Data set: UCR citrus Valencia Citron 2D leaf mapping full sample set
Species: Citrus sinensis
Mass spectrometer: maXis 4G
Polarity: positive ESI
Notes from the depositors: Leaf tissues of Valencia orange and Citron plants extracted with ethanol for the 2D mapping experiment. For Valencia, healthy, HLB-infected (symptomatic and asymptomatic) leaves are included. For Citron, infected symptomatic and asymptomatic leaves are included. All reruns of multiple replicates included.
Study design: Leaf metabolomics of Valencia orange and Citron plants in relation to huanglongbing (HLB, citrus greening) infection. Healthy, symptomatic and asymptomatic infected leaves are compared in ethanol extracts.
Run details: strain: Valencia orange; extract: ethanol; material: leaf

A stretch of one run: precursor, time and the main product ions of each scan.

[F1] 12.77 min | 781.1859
- over 50%: 781.186
- 5 to 20%: 149.047 168.037 225.042 227.077 241.108 285.013 357.062 359.030 446.115 507.101 653.477 653.513 654.478

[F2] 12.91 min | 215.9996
- over 50%: 173.991
- 5 to 20%: 87.978 90.978 174.955 174.986 175.984 176.074 179.095 191.071 192.961 193.079 193.996 194.113 200.100

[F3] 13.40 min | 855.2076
- over 50%: 855.205
- 20 to 50%: 371.106 373.099
- 5 to 20%: 223.062 297.087 299.060 300.067 355.068 356.074 357.069 372.101 374.096 445.127 447.119

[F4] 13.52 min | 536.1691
- over 50%: 299.063 503.107 536.169
- 20 to 50%: 281.049 300.068 475.296 504.108 519.149 521.138
- 5 to 20%: 225.044 239.096 415.040 416.043 520.140

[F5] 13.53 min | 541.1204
- over 50%: 541.124
- 5 to 20%: 299.066 505.105 538.165
- up to 5%: 281.052 300.063 301.061 506.109 507.101 521.150 522.142 536.175 537.169 539.165

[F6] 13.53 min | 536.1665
- over 50%: 281.052 299.063
- 20 to 50%: 147.067 149.045 167.057 300.063 415.036 503.102 519.135
- 5 to 20%: 223.066 282.056 283.032 344.981 536.165

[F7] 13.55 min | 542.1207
- over 50%: 542.117
- 5 to 20%: 90.978 153.077 209.170 212.973 239.096 250.025 299.064 302.067 408.801 506.108 522.147 523.139
- up to 5%: 313.892

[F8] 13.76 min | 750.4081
- over 50%: 709.382
- 20 to 50%: 710.384 711.384
- 5 to 20%: 173.132 197.078 219.098 489.172 693.347 695.352 712.386
- up to 5%: 387.200 415.226 471.152

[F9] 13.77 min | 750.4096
- over 50%: 709.381
- 20 to 50%: 710.387 711.383
- 5 to 20%: 693.349 694.348 712.384
- up to 5%: 219.088 695.347

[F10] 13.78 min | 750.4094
- over 50%: 709.384
- 20 to 50%: 710.383 711.382
- 5 to 20%: 693.353 695.360 712.386
- up to 5%: 471.147 713.393

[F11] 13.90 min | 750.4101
- over 50%: 709.382
- 20 to 50%: 710.384 711.382
- 5 to 20%: 712.386
- up to 5%: 331.149 695.356

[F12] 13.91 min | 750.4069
- over 50%: 709.383 711.383
- 20 to 50%: 710.389 712.388
- 5 to 20%: 219.092 331.147 333.065 693.357 694.347 711.479
- up to 5%: 471.155 523.224 709.296

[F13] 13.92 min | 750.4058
- over 50%: 709.387 710.388
- 20 to 50%: 693.348 711.378
- 5 to 20%: 253.143 299.019 331.150 471.144 632.428 653.319 694.348 695.333 712.380 713.388

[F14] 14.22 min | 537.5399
- over 50%: 282.282 537.541
- 5 to 20%: 254.248 281.295 283.285 299.309

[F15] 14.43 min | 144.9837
- over 50%: 121.967
- 20 to 50%: 131.963 144.984
- 5 to 20%: 123.966
- up to 5%: 133.961

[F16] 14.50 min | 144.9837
- over 50%: 121.967
- 20 to 50%: 131.963 144.984
- 5 to 20%: 123.965
- up to 5%: 133.960

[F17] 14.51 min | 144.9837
- over 50%: 121.967
- 20 to 50%: 131.963 144.984
- 5 to 20%: 123.966 133.962

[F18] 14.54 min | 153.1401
- over 50%: 153.141
- 20 to 50%: 152.093 153.103
- 5 to 20%: 153.069
- up to 5%: 152.129

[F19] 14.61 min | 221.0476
- over 50%: 138.993 162.011
- 20 to 50%: 90.976 163.015 164.006 180.010
- 5 to 20%: 123.977 140.990 148.992 150.991 164.196 173.983 190.999 218.842

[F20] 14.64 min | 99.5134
- over 50%: 88.005 97.012
- 20 to 50%: 89.004 98.008
- 5 to 20%: 78.001 78.996 83.086 83.999 85.003 89.017
- up to 5%: 96.971

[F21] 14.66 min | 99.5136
- over 50%: 97.011
- 20 to 50%: 88.004
- 5 to 20%: 79.001 83.998 87.987 89.003 98.007

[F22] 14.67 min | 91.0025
- over 50%: 88.006
- 20 to 50%: 79.000 89.004
- 5 to 20%: 79.998 83.996

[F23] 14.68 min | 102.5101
- over 50%: 88.023 91.002
- 20 to 50%: 79.023 97.030 100.008
- 5 to 20%: 80.020 81.997 82.995 92.000 92.999 101.009

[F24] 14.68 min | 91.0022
- over 50%: 88.005
- 20 to 50%: 89.004
- 5 to 20%: 74.936 78.998 79.919 81.960 82.014 84.000

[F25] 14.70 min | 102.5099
- over 50%: 88.024
- 20 to 50%: 79.017 91.003 97.031
- 5 to 20%: 81.996 82.997 92.002 92.999 100.009
- up to 5%: 101.006

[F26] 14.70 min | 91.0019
- over 50%: 88.007 89.002
- 20 to 50%: 76.017 78.998 79.022 87.008
- 5 to 20%: 80.008 85.022 91.003

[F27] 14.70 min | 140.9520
- over 50%: 140.952
- 20 to 50%: 98.973
- 5 to 20%: 99.948 112.947 113.965 115.965 116.987 117.943 124.953 126.939 128.941 128.961 130.969 134.997

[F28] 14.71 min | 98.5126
- over 50%: 78.000 87.005 96.010
- 20 to 50%: 97.010
- 5 to 20%: 88.004 95.006

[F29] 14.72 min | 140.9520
- over 50%: 140.952
- 20 to 50%: 98.975 131.971
- 5 to 20%: 96.974 98.953 106.944 108.966 109.960 115.963 116.989 118.944 128.951 135.957 137.028

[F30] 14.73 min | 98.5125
- over 50%: 87.004
- 20 to 50%: 77.999 96.008
- 5 to 20%: 82.997 86.006 88.005 89.941
